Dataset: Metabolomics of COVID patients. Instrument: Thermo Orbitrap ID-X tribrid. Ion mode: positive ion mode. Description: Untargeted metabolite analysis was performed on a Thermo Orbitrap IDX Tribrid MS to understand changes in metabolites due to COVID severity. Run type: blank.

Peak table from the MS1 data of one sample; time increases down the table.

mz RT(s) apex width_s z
162.9914 684 2.4e5 4 -
325.2806 685 6.5e5 2 -
228.1958 685 5.6e5 6 -
431.2617 685 5.2e5 10 -
169.0852 685 4.0e5 2 -
125.0598 685 3.3e5 14 -
398.2775 685 3.1e5 7 -
332.3313 685 3.1e5 13 -
402.3296 685 3.1e5 4 -
329.3047 685 3.0e5 19 -
143.0703 685 2.2e5 7 -
159.9822 685 2.2e5 2 -
120.9795 685 2.9e6 73 -
445.2276 685 4.5e5 12 -
154.9646 685 4.2e5 25 -
437.3112 685 4.1e5 12 -
425.2145 685 3.5e5 26 -
441.2881 685 3.1e5 9 -
170.9779 685 2.7e5 4 -
303.1051 685 2.6e5 4 -
195.1016 685 2.3e5 11 -
114.0915 685 2.3e5 5 -
353.1934 685 2.2e5 4 -
323.2258 685 2.3e5 7 -
245.0784 686 7.7e5 28 -
223.0941 686 6.1e5 16 -
183.1012 686 4.7e5 3 -
265.1047 686 3.3e5 24 -
385.1831 686 3.2e5 18 -
177.0546 686 2.5e5 8 -
225.0733 686 2.3e5 8 -
87.0806 686 3.4e6 4 -
357.3090 686 5.9e5 4 -
311.1467 686 5.3e5 33 -
265.0849 686 3.1e5 12 -
365.1931 686 3.1e5 4 -
76.9534 686 2.5e5 6 -
183.1379 686 2.5e5 3 -
397.2192 686 2.4e5 4 -
70.9807 687 1.8e6 4 -
